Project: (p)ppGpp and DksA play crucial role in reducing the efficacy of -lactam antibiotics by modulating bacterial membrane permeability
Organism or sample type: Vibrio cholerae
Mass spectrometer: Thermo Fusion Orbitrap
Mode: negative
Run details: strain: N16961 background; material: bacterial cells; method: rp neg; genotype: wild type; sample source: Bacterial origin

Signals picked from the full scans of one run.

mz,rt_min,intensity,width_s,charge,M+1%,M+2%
469.2843,11.90,1.9e4,14,-,-,-
233.8611,11.90,1.8e4,21,-,-,-
235.8582,11.90,1.5e4,16,-,-,-
502.8597,11.90,1.4e4,21,-,-,-
163.8973,11.90,1.2e4,25,-,-,-
207.8368,11.90,1.2e4,23,-,-,-
799.4539,11.90,1.2e4,36,-,-,-
118.9924,11.90,1.2e4,53,-,-,-
840.4544,11.90,1.2e4,16,-,-,-
279.8667,11.90,1.1e4,20,-,-,-
284.9248,11.90,1.1e4,32,-,-,-
154.8984,11.90,1.1e4,27,-,-,-
218.9344,11.90,9.0e3,36,-,-,-
825.4694,11.90,8.5e3,23,-,-,-
286.9700,11.90,8.2e3,39,-,-,-
281.8638,11.90,8.0e3,23,-,-,-
271.8351,11.90,7.8e3,14,-,-,-
136.9322,11.90,7.5e3,27,-,-,-
175.8283,11.90,7.3e3,16,-,-,-
274.9962,11.90,6.7e3,53,-,-,-
308.9071,11.90,6.6e3,9,-,-,-
150.9468,11.90,6.4e3,45,-,-,-
343.8648,11.90,6.3e3,12,-,-,-
176.8259,11.92,3.2e4,9,-,-,-
159.9792,11.92,2.2e4,76,-,-,-
156.9296,11.92,2.1e4,32,-,-,-
138.8708,11.92,2.1e4,18,-,-,-
181.9174,11.92,2.1e4,28,-,-,-
134.8945,11.92,2.1e4,30,-,-,-
188.8938,11.92,1.8e4,30,-,-,-
155.0097,11.92,1.4e4,66,-,-,-
362.8727,11.92,1.2e4,21,-,-,-
144.9039,11.92,1.2e4,30,-,-,-
388.8743,11.92,1.1e4,30,-,-,-
94.9249,11.92,1.1e4,53,-,-,-
278.9079,11.92,9.6e3,25,-,-,-
146.9008,11.92,9.0e3,25,-,-,-
330.8777,11.92,8.5e3,27,-,-,-
158.8466,11.92,8.1e3,11,-,-,-
243.8900,11.92,7.9e3,20,-,-,-
192.8896,11.92,6.5e3,25,-,-,-
396.8682,11.92,6.5e3,18,-,-,-
296.8824,11.92,6.4e3,20,-,-,-
414.8829,11.92,6.1e3,11,-,-,-
388.8362,11.92,6.0e3,12,-,-,-
329.8491,11.92,5.4e3,16,-,-,-
159.9818,11.92,5.1e3,51,-,-,-
321.9043,11.95,2.7e4,25,-,-,-
138.8690,11.95,2.4e4,20,-,-,-
182.8609,11.95,1.9e4,18,-,-,-
457.8794,11.95,1.8e4,23,-,-,-
302.8994,11.95,1.7e4,25,-,-,-
92.9278,11.95,1.6e4,27,-,-,-
570.8471,11.95,1.5e4,18,-,-,-
317.8925,11.95,1.5e4,32,-,-,-
328.8808,11.95,1.4e4,21,-,-,-
205.8397,11.95,1.4e4,23,-,-,-
184.8578,11.95,1.4e4,20,-,-,-
110.9428,11.95,1.3e4,39,-,-,-
167.9317,11.95,1.2e4,32,-,-,-
290.9342,11.95,8.7e3,23,-,-,-
899.5064,11.95,8.7e3,20,-,-,-
290.8736,11.95,8.6e3,20,-,-,-
183.9145,11.95,8.0e3,20,-,-,-
379.9221,11.95,7.9e3,43,-,-,-
554.8692,11.95,7.8e3,18,-,-,-
84.9510,11.95,6.8e3,23,-,-,-
215.9218,11.98,3.2e4,27,-,-,-
208.9365,11.98,2.7e4,21,-,-,-
182.8588,11.98,2.2e4,23,-,-,-
424.9116,11.98,1.7e4,25,-,-,-
202.9184,11.98,1.7e4,34,-,-,-
190.8908,11.98,1.6e4,35,-,-,-
498.8478,11.98,1.5e4,21,-,-,-
199.8490,11.98,1.3e4,19,-,-,-
525.8667,11.98,1.3e4,30,-,-,-
358.8610,11.98,1.2e4,27,-,-,-
492.8990,11.98,1.1e4,34,-,-,-
324.8689,11.98,1.1e4,27,-,-,-
321.2107,11.98,9.3e3,20,-,-,-
256.8815,11.98,9.1e3,23,-,-,-
871.4750,11.98,8.6e3,32,-,-,-
185.9112,11.98,8.5e3,23,-,-,-
515.8379,11.98,5.6e3,14,-,-,-
464.8554,11.98,5.6e3,20,-,-,-
121.9439,12.01,3.5e4,75,-,-,-
154.9327,12.01,3.4e4,34,-,-,-
576.8640,12.01,2.6e4,36,-,-,-
200.9196,12.01,2.3e4,30,-,-,-
175.9686,12.01,1.8e4,53,-,-,-
234.9119,12.01,1.7e4,32,-,-,-
266.9102,12.01,1.6e4,32,-,-,-
873.4906,12.01,1.6e4,23,1,44,-
430.8604,12.01,1.5e4,32,-,-,-
385.8800,12.01,1.5e4,32,-,-,-
592.8376,12.01,1.3e4,28,-,-,-
140.8678,12.01,1.3e4,21,-,-,-
249.9050,12.01,1.2e4,25,-,-,-
199.8510,12.01,1.2e4,11,-,-,-
566.8352,12.01,1.2e4,27,-,-,-
